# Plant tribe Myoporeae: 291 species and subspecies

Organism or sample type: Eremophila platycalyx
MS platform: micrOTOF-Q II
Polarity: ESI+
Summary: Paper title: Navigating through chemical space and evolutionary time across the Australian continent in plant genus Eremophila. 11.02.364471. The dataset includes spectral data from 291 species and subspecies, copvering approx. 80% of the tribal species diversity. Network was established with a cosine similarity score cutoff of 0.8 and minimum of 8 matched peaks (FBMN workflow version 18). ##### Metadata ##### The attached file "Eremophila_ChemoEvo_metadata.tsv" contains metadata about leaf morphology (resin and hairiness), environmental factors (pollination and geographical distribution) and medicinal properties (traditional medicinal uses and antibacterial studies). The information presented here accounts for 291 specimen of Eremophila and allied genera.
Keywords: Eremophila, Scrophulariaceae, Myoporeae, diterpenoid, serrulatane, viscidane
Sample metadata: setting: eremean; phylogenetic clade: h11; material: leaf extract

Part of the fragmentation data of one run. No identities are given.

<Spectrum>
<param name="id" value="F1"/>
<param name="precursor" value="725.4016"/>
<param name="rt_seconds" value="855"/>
<peakList>
  <Peak mz="103.038" RelativeIntensity="12"/>
  <Peak mz="229.083" RelativeIntensity="12"/>
  <Peak mz="261.186" RelativeIntensity="21"/>
  <Peak mz="271.166" RelativeIntensity="24"/>
  <Peak mz="295.167" RelativeIntensity="17"/>
  <Peak mz="313.180" RelativeIntensity="28"/>
  <Peak mz="327.195" RelativeIntensity="100"/>
  <Peak mz="328.195" RelativeIntensity="27"/>
  <Peak mz="345.202" RelativeIntensity="38"/>
  <Peak mz="363.214" RelativeIntensity="47"/>
</peakList>
</Spectrum>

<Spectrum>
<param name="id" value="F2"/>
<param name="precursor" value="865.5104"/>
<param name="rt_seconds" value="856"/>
<peakList>
  <Peak mz="411.330" RelativeIntensity="12"/>
  <Peak mz="439.298" RelativeIntensity="9"/>
  <Peak mz="457.329" RelativeIntensity="100"/>
  <Peak mz="457.453" RelativeIntensity="6"/>
  <Peak mz="458.332" RelativeIntensity="41"/>
  <Peak mz="459.333" RelativeIntensity="6"/>
  <Peak mz="485.321" RelativeIntensity="34"/>
  <Peak mz="486.333" RelativeIntensity="15"/>
  <Peak mz="503.325" RelativeIntensity="6"/>
  <Peak mz="504.351" RelativeIntensity="6"/>
</peakList>
</Spectrum>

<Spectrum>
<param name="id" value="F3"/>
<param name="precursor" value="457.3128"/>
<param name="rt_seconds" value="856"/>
<peakList>
  <Peak mz="133.101" RelativeIntensity="20"/>
  <Peak mz="153.090" RelativeIntensity="22"/>
  <Peak mz="163.146" RelativeIntensity="24"/>
  <Peak mz="167.106" RelativeIntensity="21"/>
  <Peak mz="187.148" RelativeIntensity="100"/>
  <Peak mz="189.164" RelativeIntensity="57"/>
  <Peak mz="201.161" RelativeIntensity="32"/>
  <Peak mz="203.178" RelativeIntensity="29"/>
  <Peak mz="393.313" RelativeIntensity="34"/>
  <Peak mz="411.323" RelativeIntensity="56"/>
</peakList>
</Spectrum>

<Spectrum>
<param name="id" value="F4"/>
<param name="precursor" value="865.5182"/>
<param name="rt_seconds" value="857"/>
<peakList>
  <Peak mz="247.231" RelativeIntensity="5"/>
  <Peak mz="345.215" RelativeIntensity="6"/>
  <Peak mz="363.223" RelativeIntensity="6"/>
  <Peak mz="411.324" RelativeIntensity="6"/>
  <Peak mz="457.330" RelativeIntensity="100"/>
  <Peak mz="458.340" RelativeIntensity="44"/>
  <Peak mz="459.376" RelativeIntensity="5"/>
  <Peak mz="485.324" RelativeIntensity="30"/>
  <Peak mz="486.347" RelativeIntensity="14"/>
  <Peak mz="503.337" RelativeIntensity="14"/>
</peakList>
</Spectrum>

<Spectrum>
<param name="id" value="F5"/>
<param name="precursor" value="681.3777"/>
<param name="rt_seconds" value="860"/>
<peakList>
  <Peak mz="285.181" RelativeIntensity="31"/>
  <Peak mz="287.200" RelativeIntensity="34"/>
  <Peak mz="297.183" RelativeIntensity="47"/>
  <Peak mz="313.180" RelativeIntensity="45"/>
  <Peak mz="315.193" RelativeIntensity="79"/>
  <Peak mz="331.190" RelativeIntensity="100"/>
  <Peak mz="333.205" RelativeIntensity="29"/>
  <Peak mz="645.372" RelativeIntensity="23"/>
  <Peak mz="663.381" RelativeIntensity="62"/>
  <Peak mz="664.398" RelativeIntensity="34"/>
</peakList>
</Spectrum>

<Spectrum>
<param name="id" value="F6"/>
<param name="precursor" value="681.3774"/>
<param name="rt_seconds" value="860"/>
<peakList>
  <Peak mz="285.183" RelativeIntensity="30"/>
  <Peak mz="287.203" RelativeIntensity="31"/>
  <Peak mz="297.185" RelativeIntensity="33"/>
  <Peak mz="313.180" RelativeIntensity="45"/>
  <Peak mz="315.195" RelativeIntensity="100"/>
  <Peak mz="331.188" RelativeIntensity="90"/>
  <Peak mz="332.190" RelativeIntensity="25"/>
  <Peak mz="333.203" RelativeIntensity="35"/>
  <Peak mz="663.388" RelativeIntensity="75"/>
  <Peak mz="664.393" RelativeIntensity="37"/>
</peakList>
</Spectrum>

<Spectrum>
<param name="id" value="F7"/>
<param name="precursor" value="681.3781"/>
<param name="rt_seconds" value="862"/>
<peakList>
  <Peak mz="285.181" RelativeIntensity="34"/>
  <Peak mz="287.198" RelativeIntensity="38"/>
  <Peak mz="297.182" RelativeIntensity="46"/>
  <Peak mz="313.176" RelativeIntensity="72"/>
  <Peak mz="315.194" RelativeIntensity="89"/>
  <Peak mz="331.190" RelativeIntensity="100"/>
  <Peak mz="332.192" RelativeIntensity="27"/>
  <Peak mz="333.207" RelativeIntensity="33"/>
  <Peak mz="663.383" RelativeIntensity="87"/>
  <Peak mz="664.380" RelativeIntensity="54"/>
</peakList>
</Spectrum>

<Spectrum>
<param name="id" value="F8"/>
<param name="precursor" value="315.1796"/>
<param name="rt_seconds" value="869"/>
<peakList>
  <Peak mz="69.067" RelativeIntensity="100"/>
  <Peak mz="105.068" RelativeIntensity="66"/>
  <Peak mz="117.069" RelativeIntensity="93"/>
  <Peak mz="131.083" RelativeIntensity="56"/>
  <Peak mz="135.042" RelativeIntensity="55"/>
  <Peak mz="143.086" RelativeIntensity="60"/>
  <Peak mz="145.097" RelativeIntensity="63"/>
  <Peak mz="149.060" RelativeIntensity="74"/>
  <Peak mz="173.131" RelativeIntensity="55"/>
  <Peak mz="205.087" RelativeIntensity="50"/>
</peakList>
</Spectrum>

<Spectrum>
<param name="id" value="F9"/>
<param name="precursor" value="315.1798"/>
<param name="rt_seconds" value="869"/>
<peakList>
  <Peak mz="69.070" RelativeIntensity="100"/>
  <Peak mz="117.069" RelativeIntensity="48"/>
  <Peak mz="131.049" RelativeIntensity="42"/>
  <Peak mz="131.085" RelativeIntensity="26"/>
  <Peak mz="135.042" RelativeIntensity="24"/>
  <Peak mz="143.085" RelativeIntensity="26"/>
  <Peak mz="145.064" RelativeIntensity="23"/>
  <Peak mz="149.058" RelativeIntensity="51"/>
  <Peak mz="171.079" RelativeIntensity="33"/>
  <Peak mz="205.083" RelativeIntensity="49"/>
</peakList>
</Spectrum>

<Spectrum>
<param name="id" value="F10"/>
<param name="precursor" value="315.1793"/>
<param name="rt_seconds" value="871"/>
<peakList>
  <Peak mz="69.069" RelativeIntensity="100"/>
  <Peak mz="105.070" RelativeIntensity="16"/>
  <Peak mz="117.068" RelativeIntensity="25"/>
  <Peak mz="131.050" RelativeIntensity="40"/>
  <Peak mz="131.083" RelativeIntensity="16"/>
  <Peak mz="135.043" RelativeIntensity="16"/>
  <Peak mz="143.086" RelativeIntensity="19"/>
  <Peak mz="149.059" RelativeIntensity="29"/>
  <Peak mz="171.080" RelativeIntensity="13"/>
  <Peak mz="205.086" RelativeIntensity="54"/>
</peakList>
</Spectrum>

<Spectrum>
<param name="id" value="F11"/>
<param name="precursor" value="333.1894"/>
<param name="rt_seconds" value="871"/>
<peakList>
  <Peak mz="117.069" RelativeIntensity="20"/>
  <Peak mz="131.049" RelativeIntensity="6"/>
  <Peak mz="135.040" RelativeIntensity="7"/>
  <Peak mz="149.060" RelativeIntensity="22"/>
  <Peak mz="161.060" RelativeIntensity="8"/>
  <Peak mz="189.056" RelativeIntensity="6"/>
  <Peak mz="203.068" RelativeIntensity="6"/>
  <Peak mz="297.190" RelativeIntensity="11"/>
  <Peak mz="315.194" RelativeIntensity="100"/>
  <Peak mz="316.197" RelativeIntensity="28"/>
</peakList>
</Spectrum>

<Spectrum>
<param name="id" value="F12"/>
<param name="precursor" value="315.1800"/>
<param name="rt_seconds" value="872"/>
<peakList>
  <Peak mz="69.069" RelativeIntensity="100"/>
  <Peak mz="107.049" RelativeIntensity="17"/>
  <Peak mz="117.069" RelativeIntensity="22"/>
  <Peak mz="129.068" RelativeIntensity="15"/>
  <Peak mz="131.048" RelativeIntensity="49"/>
  <Peak mz="131.085" RelativeIntensity="14"/>
  <Peak mz="143.086" RelativeIntensity="18"/>
  <Peak mz="149.058" RelativeIntensity="25"/>
  <Peak mz="204.076" RelativeIntensity="14"/>
  <Peak mz="205.084" RelativeIntensity="58"/>
</peakList>
</Spectrum>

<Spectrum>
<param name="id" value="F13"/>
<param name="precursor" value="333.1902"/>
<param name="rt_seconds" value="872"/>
<peakList>
  <Peak mz="69.071" RelativeIntensity="7"/>
  <Peak mz="105.068" RelativeIntensity="7"/>
  <Peak mz="117.069" RelativeIntensity="12"/>
  <Peak mz="135.045" RelativeIntensity="6"/>
  <Peak mz="149.060" RelativeIntensity="23"/>
  <Peak mz="161.058" RelativeIntensity="5"/>
  <Peak mz="189.057" RelativeIntensity="5"/>
  <Peak mz="297.181" RelativeIntensity="7"/>
  <Peak mz="315.193" RelativeIntensity="100"/>
  <Peak mz="316.202" RelativeIntensity="22"/>
</peakList>
</Spectrum>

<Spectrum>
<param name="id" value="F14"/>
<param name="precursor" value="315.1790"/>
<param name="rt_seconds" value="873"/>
<peakList>
  <Peak mz="69.069" RelativeIntensity="100"/>
  <Peak mz="91.053" RelativeIntensity="12"/>
  <Peak mz="117.070" RelativeIntensity="18"/>
  <Peak mz="129.070" RelativeIntensity="13"/>
  <Peak mz="131.049" RelativeIntensity="46"/>
  <Peak mz="143.085" RelativeIntensity="20"/>
  <Peak mz="149.059" RelativeIntensity="20"/>
  <Peak mz="171.079" RelativeIntensity="13"/>
  <Peak mz="204.077" RelativeIntensity="19"/>
  <Peak mz="205.085" RelativeIntensity="57"/>
</peakList>
</Spectrum>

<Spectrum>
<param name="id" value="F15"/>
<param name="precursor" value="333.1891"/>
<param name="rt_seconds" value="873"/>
<peakList>
  <Peak mz="81.070" RelativeIntensity="5"/>
  <Peak mz="117.069" RelativeIntensity="8"/>
  <Peak mz="135.045" RelativeIntensity="8"/>
  <Peak mz="149.057" RelativeIntensity="16"/>
  <Peak mz="161.064" RelativeIntensity="5"/>
  <Peak mz="175.073" RelativeIntensity="6"/>
  <Peak mz="189.054" RelativeIntensity="6"/>
  <Peak mz="297.189" RelativeIntensity="8"/>
  <Peak mz="315.194" RelativeIntensity="100"/>
  <Peak mz="316.198" RelativeIntensity="19"/>
</peakList>
</Spectrum>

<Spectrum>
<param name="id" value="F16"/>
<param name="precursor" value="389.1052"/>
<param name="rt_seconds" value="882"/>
<peakList>
  <Peak mz="149.126" RelativeIntensity="9"/>
  <Peak mz="327.038" RelativeIntensity="10"/>
  <Peak mz="328.093" RelativeIntensity="11"/>
  <Peak mz="356.097" RelativeIntensity="9"/>
  <Peak mz="359.077" RelativeIntensity="58"/>
  <Peak mz="359.180" RelativeIntensity="11"/>
  <Peak mz="360.065" RelativeIntensity="10"/>
  <Peak mz="374.096" RelativeIntensity="100"/>
  <Peak mz="375.107" RelativeIntensity="19"/>
  <Peak mz="375.166" RelativeIntensity="12"/>
</peakList>
</Spectrum>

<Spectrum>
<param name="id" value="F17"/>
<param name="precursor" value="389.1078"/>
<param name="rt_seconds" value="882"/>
<peakList>
  <Peak mz="167.032" RelativeIntensity="6"/>
  <Peak mz="206.061" RelativeIntensity="6"/>
  <Peak mz="328.093" RelativeIntensity="12"/>
  <Peak mz="343.083" RelativeIntensity="13"/>
  <Peak mz="356.081" RelativeIntensity="6"/>
  <Peak mz="359.074" RelativeIntensity="84"/>
  <Peak mz="360.074" RelativeIntensity="11"/>
  <Peak mz="374.097" RelativeIntensity="100"/>
  <Peak mz="375.105" RelativeIntensity="22"/>
  <Peak mz="376.099" RelativeIntensity="8"/>
</peakList>
</Spectrum>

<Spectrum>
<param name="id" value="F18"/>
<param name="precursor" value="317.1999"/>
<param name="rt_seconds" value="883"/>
<peakList>
  <Peak mz="69.070" RelativeIntensity="47"/>
  <Peak mz="91.054" RelativeIntensity="22"/>
  <Peak mz="105.069" RelativeIntensity="36"/>
  <Peak mz="107.048" RelativeIntensity="20"/>
  <Peak mz="131.055" RelativeIntensity="17"/>
  <Peak mz="131.079" RelativeIntensity="18"/>
  <Peak mz="143.085" RelativeIntensity="21"/>
  <Peak mz="149.059" RelativeIntensity="21"/>
  <Peak mz="205.084" RelativeIntensity="23"/>
  <Peak mz="315.194" RelativeIntensity="100"/>
</peakList>
</Spectrum>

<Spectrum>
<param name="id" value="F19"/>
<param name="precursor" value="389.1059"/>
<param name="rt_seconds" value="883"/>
<peakList>
  <Peak mz="328.089" RelativeIntensity="15"/>
  <Peak mz="331.079" RelativeIntensity="6"/>
  <Peak mz="343.077" RelativeIntensity="7"/>
  <Peak mz="344.089" RelativeIntensity="5"/>
  <Peak mz="345.080" RelativeIntensity="6"/>
  <Peak mz="359.073" RelativeIntensity="75"/>
  <Peak mz="360.080" RelativeIntensity="14"/>
  <Peak mz="373.085" RelativeIntensity="6"/>
  <Peak mz="374.099" RelativeIntensity="100"/>
  <Peak mz="375.101" RelativeIntensity="19"/>
</peakList>
</Spectrum>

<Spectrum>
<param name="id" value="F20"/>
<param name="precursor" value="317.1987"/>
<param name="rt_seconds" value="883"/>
<peakList>
  <Peak mz="69.070" RelativeIntensity="39"/>
  <Peak mz="91.055" RelativeIntensity="18"/>
  <Peak mz="105.069" RelativeIntensity="32"/>
  <Peak mz="117.070" RelativeIntensity="26"/>
  <Peak mz="131.046" RelativeIntensity="22"/>
  <Peak mz="131.084" RelativeIntensity="24"/>
  <Peak mz="143.085" RelativeIntensity="21"/>
  <Peak mz="145.104" RelativeIntensity="22"/>
  <Peak mz="205.092" RelativeIntensity="39"/>
  <Peak mz="315.198" RelativeIntensity="100"/>
</peakList>
</Spectrum>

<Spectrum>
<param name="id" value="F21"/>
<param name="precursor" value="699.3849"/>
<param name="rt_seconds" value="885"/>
<peakList>
  <Peak mz="239.178" RelativeIntensity="41"/>
  <Peak mz="257.191" RelativeIntensity="22"/>
  <Peak mz="285.180" RelativeIntensity="41"/>
  <Peak mz="287.198" RelativeIntensity="22"/>
  <Peak mz="297.191" RelativeIntensity="20"/>
  <Peak mz="303.195" RelativeIntensity="47"/>
  <Peak mz="313.181" RelativeIntensity="35"/>
  <Peak mz="315.191" RelativeIntensity="46"/>
  <Peak mz="331.189" RelativeIntensity="100"/>
  <Peak mz="349.199" RelativeIntensity="29"/>
</peakList>
</Spectrum>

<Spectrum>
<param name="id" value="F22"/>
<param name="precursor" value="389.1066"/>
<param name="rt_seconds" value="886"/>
<peakList>
  <Peak mz="167.033" RelativeIntensity="4"/>
  <Peak mz="328.093" RelativeIntensity="10"/>
  <Peak mz="331.078" RelativeIntensity="5"/>
  <Peak mz="343.081" RelativeIntensity="9"/>
  <Peak mz="356.086" RelativeIntensity="4"/>
  <Peak mz="359.074" RelativeIntensity="71"/>
  <Peak mz="360.079" RelativeIntensity="13"/>
  <Peak mz="373.089" RelativeIntensity="6"/>
  <Peak mz="374.097" RelativeIntensity="100"/>
  <Peak mz="375.101" RelativeIntensity="21"/>
</peakList>
</Spectrum>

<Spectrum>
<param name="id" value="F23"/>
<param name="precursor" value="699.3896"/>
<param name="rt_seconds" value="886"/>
<peakList>
  <Peak mz="239.176" RelativeIntensity="40"/>
  <Peak mz="285.187" RelativeIntensity="34"/>
  <Peak mz="287.196" RelativeIntensity="23"/>
  <Peak mz="303.195" RelativeIntensity="38"/>
  <Peak mz="313.182" RelativeIntensity="22"/>
  <Peak mz="315.192" RelativeIntensity="35"/>
  <Peak mz="331.184" RelativeIntensity="100"/>
  <Peak mz="332.193" RelativeIntensity="20"/>
  <Peak mz="333.205" RelativeIntensity="19"/>
  <Peak mz="349.195" RelativeIntensity="26"/>
</peakList>
</Spectrum>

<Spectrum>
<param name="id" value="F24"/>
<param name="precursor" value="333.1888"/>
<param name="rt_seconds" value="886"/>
<peakList>
  <Peak mz="69.069" RelativeIntensity="41"/>
  <Peak mz="81.069" RelativeIntensity="39"/>
  <Peak mz="117.069" RelativeIntensity="100"/>
  <Peak mz="131.084" RelativeIntensity="41"/>
  <Peak mz="135.046" RelativeIntensity="38"/>
  <Peak mz="145.102" RelativeIntensity="42"/>
  <Peak mz="149.059" RelativeIntensity="44"/>
  <Peak mz="161.059" RelativeIntensity="73"/>
  <Peak mz="287.199" RelativeIntensity="46"/>
  <Peak mz="315.194" RelativeIntensity="48"/>
</peakList>
</Spectrum>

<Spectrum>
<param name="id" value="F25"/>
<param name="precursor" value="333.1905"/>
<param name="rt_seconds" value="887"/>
<peakList>
  <Peak mz="69.069" RelativeIntensity="46"/>
  <Peak mz="83.084" RelativeIntensity="39"/>
  <Peak mz="117.069" RelativeIntensity="100"/>
  <Peak mz="131.085" RelativeIntensity="79"/>
  <Peak mz="135.046" RelativeIntensity="47"/>
  <Peak mz="145.100" RelativeIntensity="56"/>
  <Peak mz="149.058" RelativeIntensity="82"/>
  <Peak mz="161.058" RelativeIntensity="65"/>
  <Peak mz="175.074" RelativeIntensity="38"/>
  <Peak mz="315.191" RelativeIntensity="52"/>
</peakList>
</Spectrum>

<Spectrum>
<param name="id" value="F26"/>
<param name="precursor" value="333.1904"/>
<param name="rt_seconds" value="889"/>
<peakList>
  <Peak mz="69.069" RelativeIntensity="52"/>
  <Peak mz="83.085" RelativeIntensity="44"/>
  <Peak mz="117.069" RelativeIntensity="100"/>
  <Peak mz="131.087" RelativeIntensity="61"/>
  <Peak mz="145.103" RelativeIntensity="35"/>
  <Peak mz="149.059" RelativeIntensity="62"/>
  <Peak mz="161.059" RelativeIntensity="92"/>
  <Peak mz="175.077" RelativeIntensity="36"/>
  <Peak mz="189.090" RelativeIntensity="37"/>
  <Peak mz="315.193" RelativeIntensity="36"/>
</peakList>
</Spectrum>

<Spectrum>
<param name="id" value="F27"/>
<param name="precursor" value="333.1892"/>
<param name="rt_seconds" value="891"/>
<peakList>
  <Peak mz="83.086" RelativeIntensity="68"/>
  <Peak mz="91.053" RelativeIntensity="43"/>
  <Peak mz="117.069" RelativeIntensity="100"/>
  <Peak mz="131.087" RelativeIntensity="45"/>
  <Peak mz="135.044" RelativeIntensity="50"/>
  <Peak mz="145.101" RelativeIntensity="44"/>
  <Peak mz="149.060" RelativeIntensity="49"/>
  <Peak mz="161.060" RelativeIntensity="68"/>
  <Peak mz="175.074" RelativeIntensity="51"/>
  <Peak mz="315.194" RelativeIntensity="60"/>
</peakList>
</Spectrum>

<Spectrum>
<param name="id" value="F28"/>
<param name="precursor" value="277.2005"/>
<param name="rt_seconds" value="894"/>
<peakList>
  <Peak mz="67.053" RelativeIntensity="20"/>
  <Peak mz="79.054" RelativeIntensity="69"/>
  <Peak mz="81.069" RelativeIntensity="38"/>
  <Peak mz="91.054" RelativeIntensity="28"/>
  <Peak mz="93.070" RelativeIntensity="100"/>
  <Peak mz="95.086" RelativeIntensity="22"/>
  <Peak mz="105.069" RelativeIntensity="13"/>
  <Peak mz="107.087" RelativeIntensity="32"/>
  <Peak mz="121.099" RelativeIntensity="30"/>
  <Peak mz="135.118" RelativeIntensity="24"/>
</peakList>
</Spectrum>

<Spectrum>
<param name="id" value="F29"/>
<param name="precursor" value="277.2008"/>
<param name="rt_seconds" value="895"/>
<peakList>
  <Peak mz="67.055" RelativeIntensity="15"/>
  <Peak mz="79.054" RelativeIntensity="73"/>
  <Peak mz="81.069" RelativeIntensity="22"/>
  <Peak mz="91.054" RelativeIntensity="29"/>
  <Peak mz="93.069" RelativeIntensity="100"/>
  <Peak mz="95.087" RelativeIntensity="17"/>
  <Peak mz="105.070" RelativeIntensity="17"/>
  <Peak mz="107.084" RelativeIntensity="54"/>
  <Peak mz="121.098" RelativeIntensity="49"/>
  <Peak mz="135.117" RelativeIntensity="24"/>
</peakList>
</Spectrum>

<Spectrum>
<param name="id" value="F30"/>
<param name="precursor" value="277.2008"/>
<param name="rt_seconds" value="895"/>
<peakList>
  <Peak mz="67.053" RelativeIntensity="22"/>
  <Peak mz="77.038" RelativeIntensity="16"/>
  <Peak mz="79.054" RelativeIntensity="54"/>
  <Peak mz="81.070" RelativeIntensity="17"/>
  <Peak mz="91.055" RelativeIntensity="22"/>
  <Peak mz="93.070" RelativeIntensity="100"/>
  <Peak mz="95.085" RelativeIntensity="14"/>
  <Peak mz="107.086" RelativeIntensity="29"/>
  <Peak mz="121.100" RelativeIntensity="26"/>
  <Peak mz="135.115" RelativeIntensity="15"/>
</peakList>
</Spectrum>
